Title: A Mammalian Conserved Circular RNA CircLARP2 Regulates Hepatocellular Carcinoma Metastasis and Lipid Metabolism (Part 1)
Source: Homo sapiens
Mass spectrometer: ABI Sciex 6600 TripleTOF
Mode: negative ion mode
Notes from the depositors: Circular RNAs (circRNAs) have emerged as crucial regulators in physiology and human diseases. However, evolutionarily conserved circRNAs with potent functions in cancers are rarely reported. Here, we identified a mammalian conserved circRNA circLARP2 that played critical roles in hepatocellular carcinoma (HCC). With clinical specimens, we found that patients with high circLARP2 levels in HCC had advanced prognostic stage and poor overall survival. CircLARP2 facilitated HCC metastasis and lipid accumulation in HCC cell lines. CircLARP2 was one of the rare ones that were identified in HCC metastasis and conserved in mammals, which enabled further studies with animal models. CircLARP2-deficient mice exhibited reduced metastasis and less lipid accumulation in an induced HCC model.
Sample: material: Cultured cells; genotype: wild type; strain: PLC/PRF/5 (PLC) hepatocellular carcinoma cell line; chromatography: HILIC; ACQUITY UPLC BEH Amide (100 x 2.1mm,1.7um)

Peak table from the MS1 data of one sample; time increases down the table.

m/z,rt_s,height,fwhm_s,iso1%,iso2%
1038.788,294,6.2e3,7,55,94
882.762,294,5.5e3,13,-,-
747.849,294,5.3e3,8,-,-
506.885,294,4.5e3,13,-,-
1136.756,294,3.7e3,7,-,-
865.906,294,3.4e3,6,47,72
417.938,294,3.3e3,10,-,-
1138.762,294,3.2e3,7,71,66
1003.835,294,2.7e3,9,34,71
1061.867,294,1.5e3,7,64,-
808.877,294,1.5e3,4,-,-
826.851,294,1.5e3,3,-,-
254.177,294,1.4e3,7,-,-
258.968,294,1.3e3,11,-,-
983.733,294,1.1e3,9,-,-
517.912,294,9.9e2,10,-,-
115.717,294,9.4e2,4,-,-
1064.845,294,8.6e2,3,-,-
474.001,295,5.1e3,6,-,-
590.831,295,3.2e3,15,-,-
633.008,295,2.8e3,5,-,-
410.908,295,2.5e3,9,-,-
436.950,295,2.5e3,13,-,-
1042.778,295,2.4e3,7,-,-
604.876,295,2.2e3,8,-,-
351.841,295,2.2e3,7,-,-
1078.720,295,2.0e3,12,-,-
749.841,295,1.5e3,7,-,-
848.822,295,1.2e3,7,-,-
926.944,295,1.1e3,8,-,-
924.842,295,1.1e3,6,-,-
1064.866,295,1.1e3,7,-,-
1079.709,295,1.1e3,6,-,-
1178.680,295,9.3e2,7,-,-
631.910,295,9.0e2,3,-,-
588.832,295,6.5e3,13,-,-
784.786,295,6.5e3,13,19,47
182.075,295,3.7e3,10,-,-
475.999,295,2.9e3,7,-,-
490.852,295,2.6e3,6,-,-
905.866,295,2.5e3,3,-,-
532.922,295,2.3e3,14,-,-
728.879,295,2.2e3,13,-,-
1002.839,295,2.2e3,5,-,-
535.025,295,2.1e3,5,-,-
788.782,295,1.7e3,7,-,-
1178.700,295,1.6e3,6,-,-
651.871,295,1.6e3,8,-,-
900.868,295,1.4e3,5,-,-
1199.784,295,1.4e3,7,-,-
338.966,295,1.3e3,9,-,-
93.034,295,1.3e3,8,-,-
1141.731,295,9.8e2,5,-,-
221.023,295,9.7e2,4,-,-
356.939,296,5.2e3,3,-,-
688.810,296,4.2e3,13,-,-
980.742,296,3.4e3,13,25,73
281.042,296,1.2e3,9,-,-
495.983,296,1.1e3,10,-,-
690.803,296,1.1e3,9,-,-
1180.701,296,1.1e3,7,-,-
730.875,296,1.1e3,6,-,-
400.099,296,9.4e2,4,-,-
310.932,296,5.4e3,12,-,-
408.914,296,5.0e3,10,-,-
630.906,296,2.5e3,8,-,-
300.023,296,1.6e3,8,-,-
632.894,296,1.6e3,10,-,-
593.953,296,1.1e3,9,-,-
412.954,296,9.3e2,3,-,-
824.970,296,9.1e2,4,-,-
238.995,297,6.5e3,5,-,-
762.947,297,1.8e3,5,-,-
897.877,297,1.7e3,4,-,-
1043.773,297,1.1e3,3,-,-
1037.784,297,1.1e3,3,-,-
312.929,297,1.1e3,5,-,-
687.946,297,8.9e2,5,-,-
606.861,297,8.6e2,7,-,-
701.916,298,6.1e3,4,29,-
338.971,298,1.7e3,15,-,-
995.848,298,1.2e3,4,-,-
937.809,298,1.1e3,4,-,-
314.982,298,1.1e3,3,-,-
273.109,298,1.0e3,5,-,-
510.937,298,9.1e2,5,-,-
469.017,298,5.2e3,7,23,-
198.076,298,3.6e3,10,-,-
566.998,298,3.0e3,5,-,-
664.972,298,2.1e3,5,46,-
489.991,298,2.1e3,4,-,-
311.016,298,1.3e3,6,-,-
856.944,298,1.3e3,6,37,-
839.832,298,1.2e3,4,-,-
114.981,298,1.0e3,7,-,-
587.970,298,9.6e2,4,-,-
954.923,298,9.2e2,4,-,-
465.041,299,5.6e3,5,18,-
563.015,299,5.6e3,4,-,-
658.983,299,4.1e3,3,-,-
371.043,299,3.3e3,5,29,-
618.058,299,2.9e3,6,-,-
392.012,299,2.5e3,5,-,-
854.939,299,1.8e3,4,-,-
720.022,299,1.0e3,3,-,-
627.015,299,8.8e2,6,-,-
616.049,300,5.4e3,3,28,-
365.054,300,5.2e3,3,-,-
714.028,300,2.8e3,3,-,-
294.034,300,2.1e3,5,-,-
431.061,300,2.0e3,5,-,-
812.003,300,1.6e3,3,-,-
365.976,300,1.5e3,5,-,-
529.034,300,1.4e3,3,-,-
622.035,300,1.3e3,4,-,-
171.141,300,1.3e3,7,-,-
718.038,300,1.2e3,3,-,-
219.098,300,1.2e3,5,-,-
518.995,300,1.1e3,3,-,-
698.920,300,1.0e3,3,-,-
867.053,300,1.0e3,3,-,-
624.048,300,9.4e2,3,-,-
796.892,300,8.9e2,3,-,-
68.050,300,8.8e2,4,-,-
682.056,300,8.6e2,4,43,-
520.085,300,5.4e3,3,20,-
673.106,300,2.9e3,3,-,-
447.053,300,2.2e3,3,-,-
201.025,300,2.0e3,5,-,-
545.030,300,1.4e3,4,-,-
869.054,300,1.2e3,3,-,-
262.068,300,1.2e3,11,-,-
355.069,300,1.1e3,5,-,-
675.107,300,9.9e2,3,-,-
119.035,300,9.7e2,7,-,-
203.102,300,9.6e2,5,-,-
619.052,300,9.0e2,3,-,-
255.128,300,8.8e2,3,-,-
573.113,301,5.0e3,3,-,-
301.062,301,4.8e3,4,-,-
671.091,301,3.8e3,3,-,-
575.127,301,3.8e3,3,-,-
420.091,301,3.3e3,3,-,-
524.064,301,2.3e3,5,-,-
422.108,301,2.3e3,4,-,-
532.054,301,1.8e3,5,-,-
113.705,301,1.5e3,5,-,-
272.042,301,1.3e3,6,-,-
486.104,301,1.2e3,3,-,-
826.122,301,1.0e3,3,-,-
219.177,301,8.6e2,11,-,-
313.082,302,3.1e3,3,-,-
242.042,302,2.2e3,4,-,-
89.026,302,1.9e3,8,-,-
170.024,302,1.7e3,5,-,-
379.167,302,1.7e3,3,-,-
164.072,302,1.0e3,8,-,-
338.045,302,8.5e2,5,-,-
161.045,302,8.4e2,5,-,-
147.066,303,6.6e3,5,-,-
545.159,303,2.6e3,3,-,-
294.118,303,2.1e3,6,-,-
389.078,303,2.0e3,3,-,-
434.071,303,1.8e3,4,-,-
334.161,303,1.6e3,4,-,-
121.029,303,1.2e3,9,-,-
781.382,303,4.3e3,7,51,-
263.967,303,9.0e2,3,-,-
165.991,304,5.6e3,4,-,-
595.285,304,2.2e3,4,-,-
138.019,304,1.2e3,8,-,-
615.050,304,1.2e3,3,-,-
248.972,304,1.2e3,4,-,-
455.090,304,9.0e2,3,-,-
226.082,305,6.8e3,4,-,-
462.030,305,3.9e3,3,28,-
310.113,305,3.8e3,4,-,-
127.641,305,3.2e3,4,-,-
352.020,305,2.3e3,3,-,-
629.029,305,2.3e3,3,-,-
404.055,305,1.8e3,3,-,-
796.026,305,1.6e3,2,-,-
613.064,305,1.5e3,5,-,-
107.018,305,9.8e2,3,-,-
228.010,305,8.9e2,5,-,-
143.105,305,8.8e2,4,-,-
357.108,305,4.9e3,5,-,-
116.035,305,3.0e3,5,-,-
171.138,305,1.9e3,6,-,-
78.959,305,1.3e3,5,-,-
217.004,306,5.3e3,15,-,-
204.086,306,4.9e3,4,-,-
150.016,306,3.4e3,4,-,-
939.454,306,2.9e3,2,-,-
157.123,306,1.7e3,9,-,-
262.074,306,5.5e3,4,-,-
238.992,306,3.8e3,5,-,-
230.049,306,2.4e3,5,-,-
201.023,306,2.2e3,6,-,-
61.989,306,2.0e3,10,-,-
300.030,306,1.4e3,3,-,-
74.024,306,1.1e3,4,-,-
161.049,306,9.1e2,3,-,-
262.069,307,6.0e3,4,-,-
284.051,307,5.3e3,3,-,-
202.050,307,3.8e3,4,-,-
457.047,307,2.7e3,3,-,-
754.972,307,2.7e3,3,-,-
642.033,307,2.4e3,3,-,-
99.007,307,1.9e3,5,-,-
786.053,307,1.6e3,3,-,-
199.075,307,1.4e3,4,-,-
530.064,308,5.6e3,4,30,-
802.064,308,5.1e3,3,-,-
852.086,308,4.4e3,3,-,-
650.016,308,4.4e3,5,-,-
690.095,308,3.9e3,5,26,-
414.032,308,3.4e3,3,-,-
784.056,308,3.3e3,3,-,-
591.017,308,3.2e3,5,-,-
651.012,308,3.1e3,5,-,-
836.977,308,3.0e3,3,-,-
496.037,308,2.8e3,3,-,-
299.006,308,2.6e3,5,-,-
672.972,308,2.4e3,3,-,-
557.058,308,2.3e3,3,-,-
381.006,308,2.3e3,8,-,-
181.011,308,2.0e3,3,-,-
1165.002,308,1.7e3,4,-,-
127.000,308,1.1e3,5,-,-
734.018,308,1.1e3,3,-,-
926.965,308,9.3e2,5,-,-
770.080,309,5.2e3,5,-,-
1059.031,309,4.1e3,6,-,-
463.011,309,3.8e3,6,-,-
934.090,309,2.8e3,7,-,-
978.032,309,2.8e3,5,-,-
776.069,309,2.5e3,7,-,-
545.023,309,1.8e3,3,-,-
283.025,309,1.5e3,5,-,-
854.093,309,1.4e3,6,45,-
1019.013,309,1.4e3,6,-,-
1010.035,309,1.4e3,3,-,-
695.067,309,1.2e3,9,-,-
365.025,309,1.1e3,3,-,-
627.012,309,3.5e3,4,-,-
619.019,309,3.4e3,11,-,-
772.091,309,2.7e3,7,-,-
1060.019,309,2.1e3,6,-,-
897.021,309,1.6e3,5,-,-
1142.044,309,1.5e3,7,-,-
858.073,309,1.3e3,4,-,-
447.032,309,1.1e3,7,-,-
374.001,309,8.7e2,6,-,-
631.042,310,6.2e3,2,-,-
977.011,310,6.0e3,7,-,-
222.326,310,5.6e3,3,-,-
537.016,310,2.7e3,5,-,-
814.019,310,2.6e3,4,-,-
373.012,311,3.5e3,3,32,-
657.998,311,3.0e3,4,-,-
713.801,311,1.9e3,5,-,-
940.076,311,1.5e3,3,-,-
801.065,311,1.3e3,4,-,-
1097.025,311,1.2e3,9,-,-
1183.017,311,1.2e3,7,-,-
473.029,311,9.2e2,4,-,-
472.035,311,6.7e3,10,-,-
291.008,311,4.3e3,3,-,-
838.050,311,4.2e3,3,-,-
987.017,311,3.2e3,12,-,-
1178.542,311,2.8e3,9,-,-
637.039,311,2.7e3,7,-,-
550.292,311,2.5e3,6,-,-
701.029,311,2.4e3,14,-,-
709.020,311,2.0e3,7,-,-
865.029,311,1.3e3,8,-,-
1018.964,311,1.1e3,3,-,-
883.025,311,1.1e3,8,-,-
79.406,311,1.1e3,8,-,-
391.033,311,9.0e2,13,-,-
1085.573,312,1.9e3,5,-,-
1138.069,312,1.5e3,4,-,-
1097.039,312,1.5e3,9,-,-
96.255,312,1.5e3,4,-,-
1121.517,312,1.5e3,6,-,-
79.394,312,1.5e3,5,-,-
1016.064,312,1.1e3,5,-,-
1026.014,312,1.1e3,4,-,-
510.013,312,1.1e3,6,-,-
768.014,312,1.1e3,5,-,-
712.791,312,6.1e3,12,-,-
879.550,312,5.6e3,6,-,-
79.589,312,3.1e3,5,-,-
1151.029,312,2.8e3,9,-,-
958.017,312,2.1e3,6,-,-
1039.756,312,1.9e3,11,-,-
850.536,312,1.5e3,9,-,-
308.372,312,1.5e3,6,-,-
1182.981,312,1.5e3,6,-,-
472.866,312,1.5e3,8,-,-
850.004,312,1.5e3,5,-,-
1137.510,312,1.5e3,7,76,-
64.038,312,1.4e3,8,-,-
63.858,312,1.3e3,4,-,-
958.984,312,1.1e3,6,-,-
1133.026,312,1.1e3,8,-,-
1179.038,312,1.1e3,6,-,-
1180.017,312,1.1e3,4,-,-
1055.034,313,4.9e3,7,-,-
1055.521,313,4.5e3,6,-,-
1055.562,313,3.6e3,7,-,-
876.293,313,2.7e3,4,-,-
1069.027,313,2.2e3,7,-,-
637.229,313,1.9e3,8,-,-
741.013,313,1.7e3,9,-,-
64.044,313,1.5e3,8,-,-
1180.393,313,1.5e3,7,-,-
620.009,313,1.5e3,4,-,-
1179.698,313,1.3e3,8,-,-
538.006,313,1.1e3,9,-,-
932.036,314,5.5e3,11,-,-
794.527,314,4.1e3,7,34,-
1179.736,314,3.2e3,5,120,-
1152.391,314,2.9e3,5,-,-
650.003,314,2.6e3,11,-,-
550.306,314,2.2e3,8,-,-
1172.977,314,2.1e3,13,-,-
783.025,314,2.0e3,11,-,-
784.016,314,1.7e3,9,-,-
565.039,314,1.1e3,9,-,-
883.056,314,1.1e3,8,-,-
1179.053,314,1.1e3,6,-,-
309.032,314,1.1e3,8,-,-
943.994,314,9.0e2,6,-,-
222.326,314,6.3e3,7,-,-
631.042,314,6.3e3,3,-,-
850.032,314,4.9e3,4,-,-
838.554,314,3.8e3,6,-,-
1137.033,314,3.7e3,10,-,-
1097.726,314,2.7e3,6,110,-
455.019,314,2.6e3,9,-,-
1167.550,314,2.5e3,5,-,-
732.004,314,2.2e3,4,-,-
974.033,314,1.7e3,8,-,-
891.535,314,1.7e3,6,-,-
637.202,314,1.4e3,7,-,-
1039.735,314,1.4e3,6,-,-
1101.008,314,1.3e3,10,-,-
141.593,314,1.2e3,6,-,-
965.065,314,1.1e3,14,-,-
63.841,314,1.1e3,8,-,-
1121.486,314,1.1e3,9,-,-
862.018,314,9.4e2,7,-,-
839.037,314,9.0e2,6,-,-
456.005,314,9.0e2,6,-,-
891.038,315,4.6e3,6,-,-
594.074,315,2.6e3,6,-,-
1152.729,315,2.6e3,4,-,-
1166.998,315,2.2e3,3,-,-
608.991,315,2.0e3,5,-,-
932.537,315,2.0e3,12,-,-
512.065,315,1.9e3,4,-,-
676.075,315,1.7e3,6,-,-
719.380,315,1.6e3,6,-,-
620.016,315,1.5e3,10,-,-
729.051,315,1.3e3,8,-,-
63.863,315,1.3e3,3,-,-
1092.017,315,1.3e3,6,-,-
348.061,316,2.7e3,5,-,-
198.070,316,2.0e3,8,-,-
63.855,316,1.7e3,5,-,-
855.011,316,1.5e3,9,-,-
568.014,316,1.3e3,4,-,-
947.043,316,1.1e3,4,-,-
79.389,316,1.0e3,4,-,-
637.010,316,8.9e2,4,-,-
791.042,316,8.9e2,3,-,-
1096.026,316,3.6e3,15,-,-
1047.065,316,3.5e3,4,-,-
537.010,316,3.2e3,8,-,-
876.274,316,3.0e3,9,-,-
719.050,316,2.6e3,10,-,-
702.033,316,1.5e3,4,-,-
468.557,316,1.2e3,4,-,-
1085.038,317,4.4e3,5,-,-
1137.550,317,3.3e3,6,-,-
861.998,317,3.0e3,3,-,-
1141.020,317,2.1e3,7,-,-
526.977,317,1.7e3,6,-,-
637.217,317,1.7e3,5,-,-
854.991,317,1.7e3,15,-,-
632.032,317,1.7e3,4,-,-
865.038,317,1.4e3,10,-,-
959.029,317,1.4e3,8,-,-
594.065,317,1.4e3,4,-,-
854.958,317,1.4e3,4,-,-
390.657,317,1.4e3,4,-,-
713.813,317,1.4e3,4,-,-
1044.572,317,1.1e3,4,-,-
